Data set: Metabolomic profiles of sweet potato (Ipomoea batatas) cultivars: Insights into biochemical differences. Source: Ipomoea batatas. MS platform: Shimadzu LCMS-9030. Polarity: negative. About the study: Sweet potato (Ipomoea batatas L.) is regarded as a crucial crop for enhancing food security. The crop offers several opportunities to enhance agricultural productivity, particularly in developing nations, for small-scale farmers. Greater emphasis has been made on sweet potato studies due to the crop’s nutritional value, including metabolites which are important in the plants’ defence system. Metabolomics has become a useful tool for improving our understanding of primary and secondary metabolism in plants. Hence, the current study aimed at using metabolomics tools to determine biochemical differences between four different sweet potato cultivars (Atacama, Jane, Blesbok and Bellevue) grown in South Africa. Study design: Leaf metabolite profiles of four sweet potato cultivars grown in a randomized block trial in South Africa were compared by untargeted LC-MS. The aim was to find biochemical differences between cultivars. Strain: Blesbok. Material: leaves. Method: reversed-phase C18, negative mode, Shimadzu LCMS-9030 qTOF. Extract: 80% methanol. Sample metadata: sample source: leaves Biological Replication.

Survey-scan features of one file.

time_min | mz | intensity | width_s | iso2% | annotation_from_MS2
0.51 | 262.9299 | 4.1e3 | 2 | 67 |
0.52 | 541.9031 | 3.6e3 | 2 | - |
0.52 | 386.9398 | 5.2e4 | 3 | - |
0.52 | 472.9254 | 2.4e4 | 2 | - |
0.52 | 387.9410 | 2.3e4 | 3 | - |
0.52 | 426.9205 | 1.7e4 | 2 | - |
0.52 | 428.9189 | 1.2e4 | 2 | 27 |
0.52 | 427.9214 | 1.1e4 | 2 | - |
0.52 | 358.9447 | 9.1e3 | 3 | - |
0.52 | 514.9043 | 4.9e3 | 2 | - |
0.52 | 512.9054 | 4.5e3 | 2 | - |
0.52 | 588.9054 | 3.9e3 | 2 | 32 |
0.53 | 388.9382 | 2.7e4 | 3 | 17 |
0.53 | 474.9242 | 1.6e4 | 2 | 32 |
0.53 | 473.9266 | 1.5e4 | 2 | - |
0.53 | 500.9202 | 1.1e4 | 2 | - |
0.53 | 502.9192 | 8.4e3 | 2 | 30 |
0.53 | 501.9215 | 6.8e3 | 2 | - |
0.53 | 542.9008 | 5.2e3 | 2 | 31 |
0.53 | 540.9021 | 4.9e3 | 2 | - |
0.53 | 360.9431 | 4.8e3 | 3 | 24 |
0.53 | 359.9460 | 4.1e3 | 3 | - |
0.53 | 513.9062 | 3.8e3 | 2 | - |
0.54 | 245.9652 | 5.9e3 | 3 | - |
0.54 | 556.8857 | 5.4e3 | 1 | - |
0.54 | 558.8851 | 4.8e3 | 1 | 30 |
0.54 | 557.8863 | 3.9e3 | 1 | - |
0.54 | 274.9572 | 3.3e4 | 3 | 8 |
0.54 | 244.9640 | 1.9e4 | 3 | - |
0.54 | 442.9061 | 6.2e3 | 1 | - |
0.54 | 640.8430 | 4.5e3 | 1 | - |
0.54 | 444.9047 | 4.0e3 | 2 | - |
0.54 | 443.9079 | 3.4e3 | 1 | - |
0.55 | 272.9590 | 9.8e4 | 3 | - |
0.55 | 273.9603 | 3.1e4 | 3 | - |
0.55 | 554.8624 | 8.8e3 | 1 | 105 |
0.55 | 246.9621 | 6.3e3 | 3 | 10 |
0.55 | 114.9883 | 5.6e3 | 4 | 15 |
0.55 | 638.8236 | 3.5e3 | 1 | - |
0.55 | 158.9782 | 2.3e4 | 3 | 16 |
0.55 | 440.8821 | 1.9e4 | 1 | 52 |
0.55 | 524.8439 | 4.9e3 | 1 | 76 |
0.56 | 242.9399 | 8.6e3 | 1 | 25 |
0.56 | 289.9490 | 3.5e3 | 1 | 40 |
0.56 | 326.9015 | 6.5e3 | 1 | 39 |
0.56 | 410.8632 | 6.1e3 | 1 | 48 |
0.58 | 461.1517 | 9.8e3 | 2 | 7 | C16H29O15-
0.58 | 471.0767 | 4.0e3 | 2 | 17 |
0.59 | 387.1148 | 2.7e4 | 2 | 5 |
0.59 | 341.1092 | 1.5e4 | 2 | - |
0.59 | 179.0559 | 7.2e3 | 5 | - |
0.59 | 162.9396 | 5.6e3 | 3 | - |
0.60 | 215.0327 | 7.2e3 | 4 | 34 |
0.60 | 451.1230 | 5.2e3 | 5 | - |
0.60 | 377.0861 | 3.4e4 | 4 | 35 |
0.60 | 292.0078 | 1.1e4 | 3 | 12 |
0.60 | 242.0516 | 4.6e3 | 5 | - |
0.61 | 404.1051 | 1.4e5 | 3 | 4 |
0.61 | 478.1421 | 1.6e4 | 4 | 7 |
0.62 | 533.1732 | 4.1e4 | 3 | 7 |
0.62 | 191.0560 | 7.8e4 | 4 | 2 |
0.62 | 383.1200 | 6.7e3 | 4 | - | C14H23O12-
0.65 | 527.1392 | 9.7e3 | 4 | 6 |
0.65 | 185.0219 | 6.5e3 | 9 | - |
0.65 | 133.0138 | 2.3e4 | 6 | - |
0.65 | 383.0836 | 3.6e3 | 6 | - |
0.65 | 115.0032 | 4.7e3 | 6 | - |
0.66 | 329.9273 | 3.7e3 | 7 | - |
0.67 | 496.9151 | 3.9e3 | 7 | 36 |
0.68 | 362.9974 | 4.4e3 | 7 | 19 |
0.71 | 191.0196 | 1.4e5 | 11 | - |
0.71 | 423.0036 | 3.6e3 | 7 | - |
0.71 | 203.0195 | 3.7e3 | 12 | - |
0.72 | 111.0083 | 2.3e4 | 10 | - |
0.72 | 688.9425 | 4.3e3 | 6 | 36 |
0.72 | 458.9591 | 1.4e4 | 7 | - |
0.72 | 422.0066 | 4.4e3 | 7 | - |
0.72 | 192.0231 | 1.2e4 | 10 | - |
0.72 | 173.0089 | 7.7e3 | 10 | - |
0.73 | 442.9745 | 6.3e3 | 8 | - |
0.73 | 556.9292 | 3.5e3 | 7 | - |
0.73 | 421.0031 | 3.0e4 | 7 | - |
0.74 | 650.9866 | 3.5e3 | 7 | - |
0.74 | 405.0209 | 7.6e3 | 8 | - |
0.79 | 317.0550 | 6.9e3 | 21 | - |
0.81 | 431.1049 | 6.9e3 | 11 | - |
0.83 | 439.0783 | 5.8e3 | 15 | - |
0.84 | 461.1518 | 3.8e3 | 16 | - |
0.85 | 341.1092 | 6.6e3 | 17 | - |
0.85 | 387.1149 | 1.5e4 | 17 | - |
0.87 | 369.0832 | 4.6e3 | 8 | - |
0.92 | 359.0989 | 5.2e3 | 8 | - |
0.94 | 371.0988 | 5.7e3 | 11 | - | C16H19O10-
0.97 | 331.0673 | 2.1e4 | 9 | - |
1.14 | 315.0724 | 7.9e3 | 12 | - | C13H15O9-
1.22 | 341.0881 | 3.7e3 | 16 | - |
1.29 | 301.0567 | 1.6e4 | 18 | - | C12H13O9-
1.40 | 433.0995 | 6.0e3 | 10 | - |
1.45 | 369.0831 | 5.5e3 | 18 | - |
1.50 | 354.0916 | 4.7e4 | 16 | - |
1.50 | 707.1844 | 1.8e4 | 9 | - | C32H35O18-
1.51 | 353.0883 | 2.5e5 | 16 | - | Chlorogenic Acid, C16H18O9 [M-H]-
1.51 | 355.0939 | 9.7e3 | 16 | - |
1.52 | 730.1699 | 3.9e3 | 11 | - |
1.53 | 451.0580 | 5.7e3 | 16 | - |
1.53 | 729.1662 | 9.8e3 | 13 | - | C32H34NaO18-
1.54 | 375.0702 | 2.2e4 | 18 | - |
1.54 | 708.1878 | 6.5e3 | 10 | - |
1.57 | 365.0186 | 3.9e3 | 14 | - |
1.61 | 315.0724 | 7.5e3 | 14 | - |
1.68 | 447.1152 | 9.1e3 | 11 | 7 |
1.71 | 341.0882 | 1.3e4 | 12 | - |
1.83 | 137.0240 | 3.5e3 | 8 | - |
1.88 | 386.1462 | 4.8e3 | 13 | - |
1.91 | 379.0652 | 3.8e3 | 13 | - |
1.93 | 311.0775 | 1.7e4 | 14 | - |
2.00 | 533.1311 | 3.4e3 | 22 | - | C25H25O13-
2.04 | 359.0776 | 1.1e4 | 16 | - |
2.19 | 339.0725 | 7.5e3 | 13 | - |
2.25 | 354.0916 | 3.7e3 | 14 | - |
2.29 | 353.0882 | 1.8e4 | 15 | - | C16H17O9-
2.34 | 207.0510 | 3.6e3 | 18 | - |
2.34 | 369.0831 | 1.4e4 | 18 | - | C16H17O10-
2.41 | 137.0240 | 6.0e3 | 13 | - |
2.42 | 299.0774 | 2.1e4 | 13 | - |
2.43 | 367.0651 | 6.5e3 | 13 | - |
2.43 | 300.0809 | 3.6e3 | 13 | - |
2.46 | 329.0285 | 7.6e3 | 9 | - |
2.48 | 153.0190 | 7.9e3 | 18 | - |
2.71 | 417.1045 | 6.8e3 | 16 | - |
2.90 | 341.0881 | 1.5e4 | 9 | - |
2.93 | 179.0348 | 2.2e4 | 7 | - |
2.93 | 135.0448 | 3.9e3 | 9 | - |
2.96 | 353.2205 | 3.8e3 | 3 | - |
2.97 | 421.0757 | 1.4e4 | 12 | - |
2.99 | 695.1846 | 4.0e3 | 11 | - |
3.07 | 708.3508 | 6.3e3 | 6 | - |
3.09 | 707.3678 | 6.9e3 | 6 | - |
3.10 | 435.0704 | 3.5e3 | 24 | - |
3.10 | 707.3772 | 4.6e3 | 2 | - |
3.14 | 192.0595 | 5.0e3 | 20 | - |
3.14 | 731.1717 | 6.2e3 | 21 | - |
3.16 | 729.1666 | 5.4e4 | 21 | - | C32H34NaO18-
3.16 | 708.3627 | 5.7e3 | 8 | 15 |
3.17 | 745.1386 | 3.6e3 | 20 | - |
3.17 | 730.1699 | 2.0e4 | 21 | - |
3.17 | 760.0964 | 6.5e3 | 18 | - |
3.18 | 191.0560 | 5.4e4 | 20 | - | C7H11O6-
3.18 | 355.0939 | 1.7e4 | 22 | - |
3.18 | 708.3338 | 3.6e3 | 8 | - |
3.19 | 707.3867 | 4.7e3 | 8 | - |
3.19 | 451.0603 | 1.3e4 | 19 | - |
3.20 | 707.1846 | 4.2e5 | 17 | 11 | C32H35O18-
3.20 | 353.0883 | 3.8e5 | 24 | - |
3.21 | 727.1742 | 1.3e4 | 15 | - |
3.21 | 191.0145 | 7.9e3 | 9 | - |
3.21 | 708.3249 | 4.0e3 | 2 | - |
3.21 | 705.1686 | 4.7e3 | 15 | - | C32H33O18-
3.21 | 658.1576 | 4.6e3 | 9 | - |
3.23 | 173.0453 | 3.7e3 | 14 | - |
3.23 | 353.1664 | 5.0e3 | 12 | - |
3.25 | 671.1667 | 4.4e3 | 9 | - |
3.26 | 191.0170 | 7.1e3 | 5 | - |
3.27 | 707.3698 | 7.1e3 | 3 | - |
3.28 | 708.3556 | 6.8e3 | 3 | - |
3.31 | 707.3549 | 5.3e3 | 12 | - |
3.32 | 375.0703 | 8.6e3 | 12 | - |
3.33 | 611.1633 | 4.0e3 | 6 | - |
3.38 | 399.0941 | 4.6e4 | 5 | - |
3.38 | 389.0648 | 8.3e3 | 5 | 39 |
3.39 | 191.0348 | 8.9e3 | 5 | - |
3.39 | 400.0974 | 9.0e3 | 5 | - |
3.40 | 427.0889 | 3.7e3 | 7 | - |
3.41 | 443.1929 | 7.0e3 | 4 | - |
3.42 | 459.1518 | 3.5e3 | 5 | - |
3.43 | 341.0882 | 1.3e4 | 4 | 9 |
3.45 | 377.0554 | 8.1e3 | 4 | 11 | C14H17O10S-
3.47 | 465.0175 | 5.2e3 | 5 | - |
3.47 | 369.0833 | 8.8e3 | 4 | - |
3.47 | 543.0462 | 9.9e3 | 4 | 11 |
3.49 | 327.0524 | 4.6e3 | 5 | - |
3.50 | 646.1792 | 5.8e3 | 7 | - |
3.50 | 595.1682 | 8.2e4 | 4 | 8 |
3.51 | 839.2073 | 4.0e3 | 7 | 18 |
3.51 | 305.0703 | 1.7e5 | 5 | 7 |
3.52 | 659.1655 | 5.7e3 | 3 | 13 |
3.52 | 191.0152 | 4.5e3 | 4 | - |
3.52 | 681.1484 | 5.8e3 | 4 | 24 |
3.53 | 729.1664 | 8.3e3 | 4 | 18 |
3.53 | 707.1844 | 4.7e4 | 4 | 10 |
3.53 | 353.0883 | 2.4e5 | 5 | 4 |
3.53 | 375.0702 | 7.6e3 | 5 | - |
3.54 | 191.0560 | 1.6e4 | 5 | - |
3.55 | 663.1411 | 1.5e4 | 3 | - |
3.55 | 784.1517 | 4.3e3 | 5 | - |
3.56 | 711.1583 | 2.0e4 | 4 | 21 | C34H31O17-
3.56 | 336.1091 | 5.2e3 | 4 | - |
3.57 | 382.1151 | 8.2e3 | 4 | - |
3.57 | 313.0720 | 7.2e3 | 5 | - | C17H13O6-
3.57 | 837.1937 | 5.0e3 | 7 | - |
